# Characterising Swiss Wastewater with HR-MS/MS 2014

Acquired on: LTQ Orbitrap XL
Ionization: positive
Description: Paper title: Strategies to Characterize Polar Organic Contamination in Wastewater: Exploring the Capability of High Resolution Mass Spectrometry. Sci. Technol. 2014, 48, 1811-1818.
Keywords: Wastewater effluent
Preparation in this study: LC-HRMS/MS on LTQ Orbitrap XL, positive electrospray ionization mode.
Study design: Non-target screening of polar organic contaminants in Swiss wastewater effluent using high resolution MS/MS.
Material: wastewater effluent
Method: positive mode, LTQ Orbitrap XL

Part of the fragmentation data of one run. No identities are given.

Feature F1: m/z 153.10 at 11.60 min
[83.8765,52.3]
[91.1130,16.1]
[95.0421,22.6]
[97.0833,4.4]
[107.0914,30.2]
[121.0096,100.0]
[123.0000,6.2]
[124.1097,16.5]
[124.9153,16.8]
[134.8490,62.0]
[135.8728,17.2]
[138.8716,24.4]

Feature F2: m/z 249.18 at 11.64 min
[174.9465,11.0]
[189.0004,12.9]
[190.9768,4.3]
[207.0560,4.0]
[213.0238,5.1]
[231.0130,100.0]
[231.8654,5.1]

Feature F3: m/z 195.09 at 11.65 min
[88.9288,4.3]
[120.9269,6.2]
[125.0693,4.3]
[135.0836,6.1]
[137.9471,41.5]
[148.9314,23.8]
[159.0360,4.3]
[162.8944,18.3]
[166.8951,100.0]
[176.9047,50.0]

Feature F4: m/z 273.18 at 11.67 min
[141.0258,5.6]
[178.9678,15.6]
[184.9334,6.2]
[197.0103,25.7]
[199.0002,4.9]
[208.9454,4.6]
[213.0444,17.1]
[226.9791,16.0]
[227.9457,11.4]
[229.0448,4.6]
[230.9790,7.9]
[241.1081,8.2]
[245.0997,5.3]
[254.9993,100.0]
[258.0275,4.9]

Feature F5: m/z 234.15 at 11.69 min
[90.8912,33.7]
[97.9989,4.4]
[114.0267,5.8]
[119.9494,7.9]
[127.0129,4.4]
[142.0494,7.7]
[146.1013,7.4]
[148.0051,6.9]
[160.0785,8.9]
[173.0343,4.5]
[173.9854,4.7]
[176.0128,10.3]
[178.0615,6.6]
[188.0040,11.7]
[191.9738,43.8]
[206.0130,15.8]
[215.9952,19.1]
[216.9320,100.0]

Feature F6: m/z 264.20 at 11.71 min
[154.0072,4.1]
[170.0634,4.0]
[178.9241,5.1]
[189.9875,12.8]
[191.0517,4.3]
[194.1513,8.4]
[199.9436,12.1]
[204.0538,6.0]
[205.1710,5.8]
[207.8029,4.8]
[216.9525,11.3]
[218.1312,16.7]
[220.0715,4.3]
[221.1059,5.3]
[221.9487,20.1]
[228.1512,13.4]
[232.0527,10.9]
[235.9667,14.2]
[246.0345,100.0]
[246.9650,17.7]

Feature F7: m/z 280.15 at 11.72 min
[147.9480,6.7]
[201.8827,8.4]
[206.1492,9.9]
[211.9643,37.4]
[220.0030,31.9]
[220.9244,5.9]
[233.9755,43.8]
[235.9440,12.5]
[238.1618,9.0]
[248.0243,100.0]
[251.9483,34.3]
[262.1333,52.7]
[262.9642,41.4]
[265.1089,15.6]

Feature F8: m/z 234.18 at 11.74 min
[90.9326,32.9]
[104.8883,19.1]
[105.9402,7.9]
[141.9440,8.4]
[148.0787,15.7]
[149.9763,5.4]
[160.1146,7.4]
[173.9852,4.3]
[175.0698,8.5]
[175.9770,10.0]
[177.9400,4.2]
[188.0508,15.1]
[192.0269,31.8]
[206.0898,6.8]
[216.0383,19.9]
[216.9536,100.0]

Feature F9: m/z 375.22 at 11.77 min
[231.1107,4.7]
[315.1956,5.7]
[329.0266,38.2]
[331.1875,11.9]
[338.9594,4.5]
[343.1112,5.1]
[357.0141,100.0]
[358.1632,6.8]

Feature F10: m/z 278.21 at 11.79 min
[209.8258,8.5]
[232.1486,9.7]
[234.9554,13.3]
[236.0568,100.0]
[249.0160,4.6]
[250.0869,6.4]
[260.0535,30.1]

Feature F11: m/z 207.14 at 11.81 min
[71.9095,20.5]
[88.9385,32.0]
[98.9797,4.6]
[106.9370,4.5]
[108.9429,5.4]
[118.9496,11.6]
[129.0457,8.0]
[131.9681,5.4]
[132.9493,47.9]
[136.8745,8.7]
[144.9281,28.1]
[146.9476,16.3]
[149.0598,11.5]
[150.9381,100.0]
[160.9682,28.5]
[163.0761,6.4]
[164.9788,41.5]
[174.9341,22.8]
[178.9971,15.3]
[188.9925,65.6]
[191.0114,4.9]
[192.0145,4.3]

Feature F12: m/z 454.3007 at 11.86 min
[237.1781,4.3]
[265.1422,4.9]
[277.0889,5.0]
[283.1457,4.4]
[287.0887,10.0]
[291.8909,4.6]
[295.2165,4.7]
[305.2685,4.1]
[311.1827,4.4]
[341.1701,4.4]
[367.4191,4.2]
[391.2117,22.2]
[395.2918,6.0]
[401.0872,8.6]
[409.1741,37.0]
[411.1819,4.5]
[419.1922,27.7]
[420.0249,7.2]
[437.1905,100.0]
[438.0322,22.2]
